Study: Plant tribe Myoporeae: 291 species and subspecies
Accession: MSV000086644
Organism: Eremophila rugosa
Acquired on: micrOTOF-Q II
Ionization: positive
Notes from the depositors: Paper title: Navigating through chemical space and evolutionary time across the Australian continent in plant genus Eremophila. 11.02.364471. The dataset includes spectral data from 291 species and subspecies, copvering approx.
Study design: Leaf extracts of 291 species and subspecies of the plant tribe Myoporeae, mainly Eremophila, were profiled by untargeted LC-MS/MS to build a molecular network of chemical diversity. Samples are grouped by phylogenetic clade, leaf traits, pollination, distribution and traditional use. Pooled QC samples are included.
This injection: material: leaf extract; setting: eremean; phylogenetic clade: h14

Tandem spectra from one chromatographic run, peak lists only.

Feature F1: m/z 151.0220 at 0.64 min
strong (>30%): 68.982 110.009
medium (5-30%): 66.020 69.982 70.980 82.015 83.016 86.992 87.990 96.988 112.005 128.018
weak (<5%): 67.024 68.016 88.991 100.023 111.012 130.009

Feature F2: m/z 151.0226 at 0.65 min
strong (>30%): 68.982 110.008
medium (5-30%): 66.019 69.984 70.979 82.013 86.993 96.990 111.010 128.019
weak (<5%): 67.018 68.016 83.013 87.992 97.991 112.008 129.024

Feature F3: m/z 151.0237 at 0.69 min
strong (>30%): 68.982 110.009
medium (5-30%): 66.019 69.981 70.979 82.013 86.993 96.989 111.010 112.008 128.020
weak (<5%): 67.019 68.015 83.013 84.012 87.995 88.989 97.991 100.024 129.018 130.018

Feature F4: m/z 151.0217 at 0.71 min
strong (>30%): 68.981 110.009
medium (5-30%): 66.019 69.982 70.982 82.013 86.991 96.989 111.010 128.020
weak (<5%): 67.021 83.014 84.010 87.992 97.988 112.004 129.021

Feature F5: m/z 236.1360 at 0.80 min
strong (>30%): 58.063 75.044 87.043
medium (5-30%): 60.079 85.026 86.059 105.053 131.073 144.104

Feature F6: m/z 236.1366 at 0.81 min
strong (>30%): 58.067 75.043 87.044
medium (5-30%): 59.074 60.079 85.026 93.054 144.107 147.118 166.090 181.081 191.107

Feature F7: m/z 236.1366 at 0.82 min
strong (>30%): 58.065 75.043 87.044 105.056
medium (5-30%): 57.036 59.072 60.080 61.082 73.027 76.044 85.028 88.045 103.042 131.072 144.098 166.084 203.117

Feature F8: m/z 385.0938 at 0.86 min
strong (>30%): 205.067
medium (5-30%): 179.108 203.050 206.044

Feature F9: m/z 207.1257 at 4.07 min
strong (>30%): 67.056 95.086
medium (5-30%): 69.033 69.068 81.068 93.068 96.088 105.043 105.069 107.082 109.063 119.085 123.084 131.078 133.093 133.118 149.111 191.070

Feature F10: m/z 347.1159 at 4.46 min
strong (>30%): 69.071
medium (5-30%): 70.073 71.014 73.028 73.065 85.029 97.065 99.008 101.031 103.041 113.024 114.025 115.076 117.016 121.107 123.002 141.016 142.022 151.107 159.027 171.103 283.110

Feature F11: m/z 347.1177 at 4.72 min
strong (>30%): 69.070 85.028 113.023
medium (5-30%): 70.075 71.012 73.030 74.066 83.044 97.030 97.067 99.007 99.041 101.023 103.036 115.080 131.033 141.017 159.026 169.038 171.098 172.109 215.066

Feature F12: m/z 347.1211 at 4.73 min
strong (>30%): 69.070 85.027 97.065 113.023 141.018
medium (5-30%): 71.013 73.030 73.064 75.052 83.011 97.027 99.007 103.039 114.030 115.037 115.078 117.017 131.033 159.029 169.049 171.099 197.056

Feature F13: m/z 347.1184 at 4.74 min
strong (>30%): 69.070 85.027 97.064 113.023 141.017 171.103
medium (5-30%): 69.033 70.072 71.014 73.029 73.066 81.067 95.011 97.030 99.008 101.023 103.043 115.075 119.095 123.008 131.032 159.027

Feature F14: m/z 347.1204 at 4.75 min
strong (>30%): 69.069 85.027 97.064 113.024 171.100
medium (5-30%): 61.030 69.032 70.071 71.012 73.027 97.028 99.008 101.026 103.039 115.077 131.035 141.019 145.050 159.029
weak (<5%): 86.031 95.014 123.009

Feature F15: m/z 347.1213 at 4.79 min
strong (>30%): 69.070 85.030 113.023
medium (5-30%): 69.033 70.073 71.014 73.029 86.030 97.031 97.065 99.008 101.026 103.040 115.075 131.036 141.019 159.029 171.102
weak (<5%): 73.066 114.034 142.020 151.042

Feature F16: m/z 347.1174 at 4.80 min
strong (>30%): 69.070 85.028 97.064 171.104
medium (5-30%): 69.034 70.072 71.012 73.029 73.064 95.012 97.031 99.008 101.024 103.039 113.023 115.079 131.033 141.019 159.041 172.104 187.065
weak (<5%): 114.029

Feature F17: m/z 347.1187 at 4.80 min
strong (>30%): 69.069 85.029 113.022
medium (5-30%): 71.012 73.030 73.064 95.013 97.029 97.064 99.008 99.044 101.023 103.041 115.082 131.036 141.018 159.027 171.104
weak (<5%): 70.069 114.021 129.020 159.063

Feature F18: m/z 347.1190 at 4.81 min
strong (>30%): 69.070 85.027 97.066 113.023 171.100
medium (5-30%): 67.054 70.072 71.013 73.028 73.064 89.021 97.029 98.064 99.011 101.024 103.037 115.072 131.036 141.015 159.032 171.127 215.065

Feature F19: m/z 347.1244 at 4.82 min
strong (>30%): 69.070 85.028 113.024 171.103
medium (5-30%): 69.033 71.013 73.027 73.064 95.011 97.065 99.008 101.023 102.024 103.042 115.076 131.033 141.023 159.027 197.051
weak (<5%): 97.029 99.044 132.029

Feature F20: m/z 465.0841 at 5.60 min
strong (>30%): 303.051
medium (5-30%): 73.029 85.028 91.038 133.049 145.046 303.133 304.061 305.065

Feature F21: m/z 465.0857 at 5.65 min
strong (>30%): 303.050
medium (5-30%): 85.028 91.037 304.054
weak (<5%): 97.028 112.077 127.035 145.049

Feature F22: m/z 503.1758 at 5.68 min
strong (>30%): 137.062 311.126
medium (5-30%): 85.030 139.085 161.060 175.077 177.055 187.077 199.078 231.114 251.107 259.070 263.102 279.100 291.097 292.111 312.134 323.117
weak (<5%): 138.065 191.086

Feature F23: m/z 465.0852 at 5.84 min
strong (>30%): 303.050
medium (5-30%): 85.028 304.052
weak (<5%): 69.032 81.031 109.031 127.039 145.047 305.051

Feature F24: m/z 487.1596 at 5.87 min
strong (>30%): 177.055
medium (5-30%): 178.056 321.093 339.107
weak (<5%): 145.023 195.068 340.173

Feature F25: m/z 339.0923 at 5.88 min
strong (>30%): 145.029 177.054
medium (5-30%): 71.050 81.033 83.085 137.063 149.060 175.103 178.055

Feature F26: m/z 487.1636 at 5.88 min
strong (>30%): 177.055
medium (5-30%): 178.059 339.105
weak (<5%): 145.031 321.101 340.105

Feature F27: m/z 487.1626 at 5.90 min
strong (>30%): 177.055
medium (5-30%): 178.056 321.118 339.108
weak (<5%): 132.068 340.113

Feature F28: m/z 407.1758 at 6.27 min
strong (>30%): 69.070 97.063 101.060 113.060 127.040 131.070 149.081
medium (5-30%): 69.032 71.052 73.065 81.033 85.028 97.025 109.029 115.073 145.049 150.082 241.113 259.121
weak (<5%): 114.066 149.133 242.134

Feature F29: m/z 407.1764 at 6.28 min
strong (>30%): 69.071 85.028 97.066 101.060 113.061 115.075 127.038 131.070 149.080
medium (5-30%): 59.053 69.034 71.046 73.064 81.034 97.031 99.045 109.027 114.062 145.052 241.112 259.115 260.119

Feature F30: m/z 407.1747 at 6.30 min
strong (>30%): 69.070 85.028 97.064 101.059 113.060 127.039 131.070 149.079
medium (5-30%): 59.051 69.033 71.048 73.067 81.031 97.027 97.103 109.030 114.063 115.079 145.050 223.105 241.109 259.127

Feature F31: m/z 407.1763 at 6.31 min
strong (>30%): 69.069 97.066 101.060 113.060 131.070 149.081
medium (5-30%): 69.032 71.051 73.062 85.027 97.034 109.028 114.062 115.076 127.039 128.041 145.052 241.110 259.122
weak (<5%): 99.043 164.150 336.107

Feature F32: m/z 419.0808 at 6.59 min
strong (>30%): 287.055
medium (5-30%): 73.027 288.056
weak (<5%): 85.061 123.064 140.046 288.135

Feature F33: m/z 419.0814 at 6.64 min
strong (>30%): 287.054
medium (5-30%): 73.027 288.060
weak (<5%): 221.234 289.056 374.050 383.183

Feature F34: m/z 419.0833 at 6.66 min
strong (>30%): 287.055
medium (5-30%): 73.028 288.059
weak (<5%): 287.230 289.058

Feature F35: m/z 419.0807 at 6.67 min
strong (>30%): 287.057
medium (5-30%): 73.029 288.058
weak (<5%): 85.029 167.068 289.062

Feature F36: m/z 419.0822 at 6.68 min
strong (>30%): 287.054
medium (5-30%): 73.028 288.061
weak (<5%): 289.071

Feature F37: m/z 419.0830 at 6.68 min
strong (>30%): 287.055
medium (5-30%): 73.029 288.058

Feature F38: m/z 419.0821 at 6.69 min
strong (>30%): 287.055
medium (5-30%): 73.029 288.058
weak (<5%): 289.064

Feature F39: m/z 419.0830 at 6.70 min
strong (>30%): 287.054
medium (5-30%): 73.027 288.061
weak (<5%): 289.061

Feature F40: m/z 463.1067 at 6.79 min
strong (>30%): 301.070
medium (5-30%): 131.053 169.126 302.074 371.185
weak (<5%): 303.141

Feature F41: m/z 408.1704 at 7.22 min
strong (>30%): 155.071
medium (5-30%): 85.029 87.015 97.026 109.066 115.082 127.039 145.054 156.074 187.093 205.073

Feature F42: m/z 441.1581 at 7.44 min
strong (>30%): 131.049
medium (5-30%): 109.029 132.052 149.057 275.084 293.103
weak (<5%): 101.058 103.059 293.259 294.113

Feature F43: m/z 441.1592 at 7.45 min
strong (>30%): 131.049
medium (5-30%): 149.061 275.101 293.101
weak (<5%): 103.058 107.096 109.027 127.040 132.053 133.099 276.091 294.101

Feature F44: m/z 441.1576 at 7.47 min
strong (>30%): 131.049
medium (5-30%): 113.061 132.054 149.056 150.063 275.090 293.107
weak (<5%): 77.042 85.026 97.033 109.028 132.122 177.129 276.098

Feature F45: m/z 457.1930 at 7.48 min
strong (>30%): 131.050 133.101 137.096 191.144
medium (5-30%): 107.083 109.029 134.104 135.077 136.086 138.097 149.060 149.133 163.137 165.123 173.133 174.170 192.160 209.149 229.137 293.099 301.186 402.137

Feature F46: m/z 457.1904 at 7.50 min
strong (>30%): 131.047 133.102 137.096 191.141
medium (5-30%): 107.084 131.095 134.107 135.108 149.129 161.064 173.130 192.147 209.149 231.051 275.094

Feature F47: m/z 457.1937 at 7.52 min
strong (>30%): 133.100 137.096 191.143
medium (5-30%): 83.048 107.087 109.031 109.099 121.060 128.048 131.049 131.070 134.105 135.074 138.099 149.071 149.130 173.134 176.147 192.147 209.155 293.117 317.145

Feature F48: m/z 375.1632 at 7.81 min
strong (>30%): 221.080
medium (5-30%): 201.167 222.085 235.097 261.105 262.117 287.120 315.148 343.150 343.199
weak (<5%): 335.899

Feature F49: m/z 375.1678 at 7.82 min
strong (>30%): 221.082
medium (5-30%): 155.111 222.081 235.099 287.127 303.233 315.160 343.151
weak (<5%): 242.148

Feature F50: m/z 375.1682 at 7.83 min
strong (>30%): 221.083
medium (5-30%): 190.773 222.087 235.094 239.104 287.127 288.127 315.158 343.178
weak (<5%): 83.017 109.057 132.043 193.090 193.118 203.072 218.786 231.069 316.187 325.147 326.146

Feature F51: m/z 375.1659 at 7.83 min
strong (>30%): 221.082
medium (5-30%): 222.085 235.108 247.097 287.129 315.166 316.166 343.148
weak (<5%): 93.059 119.054 183.120 207.076 223.070 243.099 261.112 288.131 307.075 344.155

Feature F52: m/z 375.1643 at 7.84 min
strong (>30%): 221.081
medium (5-30%): 222.083 235.096 247.101 287.126 287.172 315.163 343.156
weak (<5%): 91.056 137.053 175.065 183.165 193.084 223.092 239.084 261.157 288.117 316.154 325.135

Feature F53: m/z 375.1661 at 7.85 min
strong (>30%): 221.080
medium (5-30%): 222.084 287.131 315.158 343.160
weak (<5%): 119.049 121.067 151.082 175.081 177.091 178.097 215.076 219.065 223.083 235.105 247.098 261.109 261.150 263.160 325.161 344.156

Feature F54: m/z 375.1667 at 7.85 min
strong (>30%): 221.083
medium (5-30%): 222.081 235.083 247.101 287.123 315.163 343.153
weak (<5%): 81.068 171.077 175.076 193.095 225.079 230.906 243.195 259.127 261.110 316.154 325.142

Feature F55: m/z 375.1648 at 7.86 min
strong (>30%): 221.081
medium (5-30%): 222.083 235.092 261.109 287.129 315.165 325.139 343.156
weak (<5%): 83.015 91.060 182.074 193.083 247.100 262.114 288.138 344.153

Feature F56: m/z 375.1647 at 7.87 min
strong (>30%): 221.080
medium (5-30%): 222.081 287.123 315.160 343.154
weak (<5%): 81.067 187.074 223.083 235.096 239.091 246.076 247.092 261.110 288.140 316.160 325.142

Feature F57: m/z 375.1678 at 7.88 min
strong (>30%): 221.081
medium (5-30%): 222.079 247.091 287.127 315.157 343.151
weak (<5%): 109.069 223.081 233.108 235.100 248.090 261.121 288.122 312.160 343.210

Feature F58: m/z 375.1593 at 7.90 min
strong (>30%): 221.080
medium (5-30%): 222.082 235.097 287.130 315.157 343.151
weak (<5%): 79.072 119.062 145.105 175.082 183.067 193.082 220.825 236.140 247.086 261.114 316.157

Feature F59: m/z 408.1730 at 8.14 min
strong (>30%): 155.070
medium (5-30%): 81.030 85.027 109.023 127.038 161.056 169.088 187.059
weak (<5%): 126.049 156.077 239.144 270.029

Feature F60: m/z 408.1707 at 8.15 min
strong (>30%): 155.070
medium (5-30%): 109.030 127.042 145.046 156.076 169.081 173.080 186.104 187.060 205.075
weak (<5%): 69.033 81.070 85.028 98.035 171.136 327.165
